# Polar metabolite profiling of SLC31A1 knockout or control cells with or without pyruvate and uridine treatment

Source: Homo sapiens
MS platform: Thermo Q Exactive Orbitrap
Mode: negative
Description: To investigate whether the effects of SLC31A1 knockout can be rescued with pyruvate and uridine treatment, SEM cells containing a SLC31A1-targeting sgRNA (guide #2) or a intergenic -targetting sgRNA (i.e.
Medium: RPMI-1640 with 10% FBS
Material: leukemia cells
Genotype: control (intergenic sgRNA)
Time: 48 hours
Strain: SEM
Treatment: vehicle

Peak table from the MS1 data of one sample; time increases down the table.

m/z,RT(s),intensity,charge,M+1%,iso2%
523.074,588,1.1e5,-,-,-
598.038,588,7.7e4,-,-,-
444.017,588,7.2e4,1,27,-
134.047,588,7.0e5,-,-,-
191.027,588,2.7e5,-,-,-
147.035,588,2.7e5,-,-,-
801.120,588,1.7e5,-,-,-
381.543,588,1.5e5,-,-,-
147.077,588,1.4e5,-,-,-
177.004,588,1.4e5,-,-,-
191.090,588,1.3e5,-,-,-
336.105,588,1.2e5,-,-,-
140.983,588,1.1e5,-,-,-
394.071,588,7.4e4,-,-,-
230.986,588,7.4e4,-,-,-
466.002,589,1.6e5,-,-,-
331.031,589,1.1e5,-,-,-
658.036,589,1.0e5,-,-,-
78.959,590,6.4e5,-,-,-
453.089,590,5.2e5,1,19,-
217.036,590,4.1e5,-,-,-
578.961,590,3.1e5,-,-,-
481.039,590,2.1e5,2,32,-
529.085,590,1.7e5,-,-,-
345.083,590,1.3e5,-,-,-
609.089,590,1.2e5,-,-,-
94.030,590,1.2e5,-,-,-
158.925,590,1.2e5,-,-,-
465.069,590,1.1e5,-,-,-
213.002,590,1.0e5,-,-,-
329.052,590,1.0e5,-,-,-
364.058,590,9.9e4,-,-,-
112.999,590,9.7e4,-,-,-
266.060,590,9.2e4,-,-,-
183.030,590,9.1e4,-,-,-
433.062,590,8.0e4,-,-,-
423.115,590,7.5e4,-,-,-
447.991,591,3.6e5,1,27,19
290.968,591,3.3e5,1,6,-
640.031,591,1.5e5,1,35,-
368.009,591,9.2e4,-,-,-
335.976,591,8.5e4,-,-,-
346.057,591,1.3e6,-,-,-
245.972,591,1.1e6,1,11,7
119.035,591,7.0e5,-,-,-
390.037,591,6.5e5,-,-,-
853.059,591,5.3e5,1,37,-
228.052,591,4.4e5,-,-,-
73.029,591,3.8e5,-,-,-
78.957,591,3.1e5,-,-,-
347.043,591,2.6e5,-,-,-
166.044,591,2.4e5,-,-,-
217.016,591,2.2e5,-,-,-
208.047,591,2.0e5,-,-,-
318.095,591,2.0e5,-,-,-
380.052,591,1.4e5,-,-,-
249.026,591,1.3e5,-,-,-
382.081,591,1.2e5,-,-,-
174.013,591,1.1e5,-,-,-
343.030,591,1.1e5,-,-,-
483.079,591,9.1e4,-,-,-
446.075,591,9.0e4,-,-,-
185.009,591,8.4e4,-,-,-
312.937,591,7.4e4,-,-,-
371.047,591,7.2e4,-,-,-
365.054,592,3.3e5,-,-,-
423.040,592,1.8e5,-,-,-
323.029,593,1.3e6,1,11,-
425.004,593,5.9e5,-,-,-
443.014,593,5.1e5,-,-,-
130.999,593,4.4e5,-,-,-
177.041,593,3.7e5,-,-,-
100.012,593,2.1e5,-,-,-
533.066,593,1.6e5,-,-,-
115.076,593,1.2e5,-,-,-
461.025,593,1.1e5,-,-,-
230.067,593,1.0e5,-,-,-
405.029,593,1.0e5,-,-,-
579.963,593,9.3e4,-,-,-
124.994,593,9.1e4,-,-,-
281.028,593,8.7e4,-,-,-
154.994,593,8.6e4,-,-,-
381.013,593,7.5e4,-,-,-
313.045,593,7.3e4,-,-,-
515.056,594,1.7e5,1,14,-
321.066,594,9.5e4,-,-,-
193.024,594,6.0e5,-,-,-
257.982,594,4.7e5,-,-,-
131.024,594,2.5e5,-,-,-
347.060,594,1.6e5,-,-,-
102.028,594,1.5e5,-,-,-
441.050,594,1.3e5,-,-,-
353.054,594,1.1e5,-,-,-
140.035,594,1.1e5,-,-,-
259.985,594,9.9e4,-,-,-
154.981,594,9.2e4,-,-,-
168.984,594,8.2e4,-,-,-
319.067,594,7.9e4,-,-,-
512.089,595,9.0e4,-,-,-
530.100,595,7.3e4,-,-,-
116.035,596,1.9e5,-,-,-
129.058,596,1.1e5,-,-,-
116.983,596,9.3e4,-,-,-
355.053,596,8.2e4,-,-,-
160.041,596,7.8e4,-,-,-
115.040,596,7.8e4,-,-,-
258.039,596,7.3e4,-,-,-
361.018,597,1.4e5,-,-,-
302.534,597,8.4e5,-,-,-
112.988,597,6.1e5,-,-,-
135.986,597,1.1e5,-,-,-
559.098,597,1.1e5,-,-,-
84.009,597,1.0e5,-,-,-
541.085,597,8.7e4,1,19,-
505.065,597,8.2e4,-,-,-
170.046,597,8.1e4,-,-,-
253.050,597,7.4e4,-,-,-
424.043,598,8.3e5,-,-,-
440.999,598,2.1e5,1,12,-
613.144,598,1.6e5,1,30,-
231.051,599,1.4e6,1,10,-
320.063,599,5.6e5,-,-,-
96.977,599,2.2e5,-,-,-
202.072,599,9.8e4,-,-,-
170.010,599,8.8e4,-,-,-
257.982,600,3.1e5,-,-,-
417.053,600,5.7e5,1,14,-
197.996,600,1.8e5,-,-,-
197.977,600,1.7e5,-,-,-
151.051,600,1.5e5,-,-,-
479.085,600,1.3e5,-,-,-
233.011,600,1.1e5,-,-,-
114.056,600,8.8e4,-,-,-
531.051,600,8.0e4,-,-,-
199.025,600,7.3e4,-,-,-
549.094,601,8.8e4,-,-,-
406.032,602,6.7e5,-,-,-
399.042,602,6.3e5,1,16,-
634.047,602,4.3e5,1,25,-
426.040,602,3.3e5,-,-,-
283.067,602,1.5e5,-,-,-
421.024,602,1.4e5,-,-,-
146.025,602,1.3e5,-,-,-
223.025,602,1.3e5,-,-,-
582.109,602,1.1e5,1,32,-
377.034,602,1.0e5,-,-,-
118.051,602,9.8e4,-,-,-
171.103,602,9.6e4,-,-,-
817.115,602,8.2e4,-,-,-
242.031,602,8.2e4,-,-,-
593.101,603,1.2e5,1,19,-
201.004,603,8.0e5,-,-,-
118.999,603,2.5e5,-,-,-
598.104,603,1.8e5,1,27,-
755.081,603,1.8e5,-,-,-
189.021,603,1.4e5,-,-,-
656.027,603,1.1e5,-,-,-
152.035,603,1.1e5,-,-,-
438.983,604,1.8e5,-,-,-
456.993,604,1.3e5,-,-,-
437.019,605,6.1e5,-,-,-
150.002,605,1.2e5,-,-,-
120.999,605,8.9e4,-,-,-
289.069,605,8.9e4,-,-,-
228.997,606,4.4e5,-,-,-
165.029,606,2.7e5,-,-,-
263.089,606,1.3e5,-,-,-
365.995,606,8.1e4,-,-,-
168.984,606,8.0e4,-,-,-
162.970,606,7.2e4,-,-,-
602.988,607,4.3e5,1,23,-
260.992,607,1.1e5,-,-,-
276.988,607,9.8e4,-,-,-
455.085,608,2.1e5,-,-,-
138.986,608,1.6e5,-,-,-
438.023,608,9.6e4,1,37,-
365.073,609,1.7e5,-,-,-
112.004,609,8.3e4,-,-,-
197.996,611,1.8e5,-,-,-
153.990,611,1.5e5,-,-,-
114.020,611,1.0e5,-,-,-
139.004,611,9.5e4,-,-,-
112.999,611,9.4e4,-,-,-
459.004,611,8.6e4,-,-,-
302.052,612,3.1e5,1,20,-
135.986,612,1.5e5,-,-,-
262.057,612,1.3e5,-,-,-
185.987,612,1.2e5,-,-,-
232.046,612,1.2e5,-,-,-
205.035,612,1.0e5,-,-,-
165.067,612,1.0e5,-,-,-
396.972,612,9.9e4,-,-,-
337.042,614,7.0e5,1,14,-
431.084,614,3.7e5,-,-,-
407.009,614,1.3e5,-,-,-
399.057,614,1.2e5,-,-,-
218.031,614,7.5e4,-,-,-
284.041,614,7.5e4,-,-,-
411.079,614,7.2e4,-,-,-
385.026,615,2.4e5,-,-,-
197.996,615,1.8e5,-,-,-
154.003,615,1.6e5,-,-,-
118.030,615,1.3e5,-,-,-
421.063,615,9.7e4,-,-,-
156.996,615,9.5e4,-,-,-
426.983,615,8.8e4,-,-,-
183.030,615,7.8e4,-,-,-
168.984,615,7.6e4,-,-,-
88.988,617,5.3e5,-,-,-
106.023,617,4.3e5,-,-,-
172.025,617,3.1e5,-,-,-
105.023,617,1.1e5,-,-,-
366.069,617,1.0e5,-,-,-
229.012,617,9.6e4,-,-,-
432.087,617,8.1e4,-,-,-
116.983,617,7.3e4,-,-,-
421.100,617,7.2e4,-,-,-
408.087,618,1.1e5,-,-,-
377.017,618,8.5e5,1,13,-
78.959,618,6.9e5,-,-,-
362.006,618,4.2e5,-,-,-
86.025,618,3.2e5,-,-,-
394.031,618,2.7e5,-,-,-
376.021,618,2.3e5,-,-,-
369.032,618,1.8e5,1,14,-
355.016,618,1.7e5,-,-,-
107.024,618,1.3e5,-,-,-
304.992,618,1.1e5,-,-,-
387.042,618,1.0e5,-,-,-
349.041,618,1.0e5,-,-,-
426.043,618,9.6e4,-,-,-
166.054,618,8.5e4,-,-,-
503.055,619,1.4e6,1,22,-
381.049,619,8.1e5,-,-,-
350.977,619,7.9e5,-,-,-
260.993,619,7.5e5,-,-,-
276.988,619,7.3e5,-,-,-
367.053,619,6.1e5,1,13,-
304.061,619,5.8e5,-,-,-
391.034,619,5.7e5,-,-,-
361.023,619,5.6e5,1,8,-
427.055,619,5.2e5,1,11,-
363.038,619,4.7e5,-,-,-
409.044,619,4.6e5,1,12,-
274.001,619,4.1e5,-,-,-
275.014,619,2.7e5,-,-,-
321.028,619,2.3e5,-,-,-
385.063,619,2.1e5,-,-,-
294.083,619,1.8e5,-,-,-
276.073,619,1.6e5,-,-,-
353.056,619,1.5e5,-,-,-
347.042,619,1.5e5,-,-,-
506.060,619,1.3e5,-,-,-
360.026,619,1.3e5,-,-,-
338.074,619,1.2e5,-,-,-
321.002,619,1.2e5,-,-,-
390.037,619,1.1e5,-,-,-
513.090,619,9.7e4,-,-,-
229.959,619,7.9e4,-,-,-
541.085,619,7.4e4,-,-,-
407.084,620,5.7e5,-,-,-
350.037,620,2.3e5,-,-,-
197.978,620,1.7e5,-,-,-
396.032,621,1.5e5,-,-,-
459.078,621,1.6e5,-,-,-
463.074,621,1.4e5,-,-,-
524.000,621,9.5e4,-,-,-
172.958,621,8.6e4,-,-,-
197.913,621,8.0e4,-,-,-
394.036,622,9.6e4,-,-,-
88.988,623,5.3e5,-,-,-
322.045,623,4.6e5,1,13,-
187.025,623,2.1e5,-,-,-
194.947,623,2.1e5,-,-,-
176.936,623,2.0e5,-,-,-
231.015,623,9.3e4,-,-,-
174.947,623,9.2e4,-,-,-
329.052,623,8.7e4,-,-,-
247.027,623,7.7e4,-,-,-
523.071,623,7.5e4,-,-,-
134.025,623,7.3e4,-,-,-
261.949,624,7.7e5,-,-,-
333.060,624,3.8e5,1,12,-
333.028,624,1.4e5,-,-,-
263.944,624,8.4e4,-,-,-
295.068,624,5.1e5,1,15,-
71.014,624,3.6e5,-,-,-
259.023,624,3.1e5,-,-,-
243.062,624,2.4e5,-,-,-
305.033,624,1.4e5,-,-,-
356.063,624,1.1e5,-,-,-
199.025,624,9.2e4,-,-,-
443.035,624,8.9e4,-,-,-
264.073,624,8.2e4,-,-,-
365.037,624,7.6e4,-,-,-
307.007,624,7.5e4,-,-,-
319.012,626,7.8e5,1,10,-
275.022,626,1.4e5,-,-,-
345.058,626,4.4e5,-,-,-
133.009,626,1.9e5,-,-,-
389.074,626,1.7e5,-,-,-
133.019,626,1.6e5,-,-,-
465.090,626,1.4e5,-,-,-
153.990,626,1.3e5,-,-,-
279.073,626,1.0e5,-,-,-
145.051,626,9.6e4,-,-,-
185.112,626,9.0e4,-,-,-
154.995,626,8.8e4,-,-,-
242.055,626,8.7e4,-,-,-
133.008,626,7.6e4,-,-,-
132.974,626,7.4e4,-,-,-
203.020,626,7.3e4,-,-,-
461.058,627,6.4e5,1,22,15
273.073,627,6.0e5,1,14,-
303.036,627,7.0e5,1,13,-
348.026,627,4.2e5,-,-,-
537.054,627,3.9e5,1,20,-
507.044,627,2.3e5,-,-,-
318.016,627,2.0e5,-,-,-
257.030,627,1.9e5,-,-,-
481.065,627,1.7e5,-,-,-
426.042,627,1.6e5,-,-,-
539.069,627,1.6e5,1,17,-
239.077,627,1.6e5,-,-,-
154.003,627,1.4e5,-,-,-
324.066,627,1.3e5,-,-,-
521.059,627,1.2e5,-,-,-
213.041,627,1.1e5,-,-,-
451.053,627,1.1e5,-,-,-
195.030,627,9.9e4,-,-,-
112.004,627,8.4e4,-,-,-
449.074,627,8.3e4,-,-,-
479.050,627,8.2e4,-,-,-
198.004,627,8.1e4,-,-,-
509.060,627,7.8e4,-,-,-
241.036,627,7.8e4,-,-,-
437.075,627,7.4e4,-,-,-
262.952,627,7.2e4,-,-,-
380.065,629,8.4e5,1,19,-
161.046,629,1.1e6,1,8,-
88.988,629,7.7e5,-,-,-
125.024,629,2.8e5,-,-,-
379.068,629,2.3e5,-,-,-
197.977,629,2.2e5,-,-,-
197.996,629,2.0e5,-,-,-
279.036,629,1.9e5,1,22,-
521.115,629,1.9e5,-,-,-
215.033,629,1.2e5,-,-,-
222.062,629,1.2e5,-,-,-
107.999,629,9.9e4,-,-,-
156.996,629,8.5e4,-,-,-
322.050,630,1.7e5,-,-,-
392.016,630,1.1e6,-,-,-
323.063,630,8.3e5,-,-,-
275.041,630,6.5e5,1,11,-
168.991,630,5.7e5,-,-,-
394.016,630,5.4e5,1,32,-
71.014,630,3.5e5,-,-,-
108.004,630,2.8e5,-,-,-
579.103,630,2.0e5,-,-,-
221.060,630,1.4e5,-,-,-
357.970,630,1.3e5,-,-,-
395.064,630,1.2e5,-,-,-
536.058,630,8.7e4,-,-,-
152.036,630,8.3e4,-,-,-
112.999,630,8.1e4,-,-,-
391.089,632,2.6e5,1,23,-
134.987,632,2.4e5,-,-,-
467.085,632,2.1e5,1,28,-
326.974,632,1.3e5,-,-,-
159.030,632,1.1e5,-,-,-
357.047,632,8.1e4,-,-,-
386.016,632,7.7e4,-,-,-
117.019,633,1.2e6,-,-,-
88.988,633,9.5e5,-,-,-
199.171,633,1.4e5,-,-,-
338.074,633,1.1e5,-,-,-
599.111,633,9.8e4,-,-,-
426.982,633,9.6e4,-,-,-
277.036,633,8.8e4,-,-,-
387.058,633,8.4e4,-,-,-
249.042,633,7.7e4,-,-,-
365.017,633,7.6e4,-,-,-
328.937,633,7.5e4,-,-,-
237.025,633,7.2e4,-,-,-
536.959,635,8.8e4,-,-,-
266.088,635,8.4e4,-,-,-
152.989,635,8.3e5,-,-,-
143.108,635,1.9e5,-,-,-
262.057,635,1.6e5,-,-,-
197.979,635,1.2e5,-,-,-
236.998,635,9.1e4,-,-,-
439.024,635,8.9e4,-,-,-
557.081,636,2.1e5,-,-,-
306.052,636,1.3e5,-,-,-
647.007,636,8.8e4,-,-,-
351.038,636,1.3e6,1,9,-
135.024,636,1.2e6,-,-,-
378.037,636,1.1e6,-,-,-
261.025,636,8.0e5,-,-,-
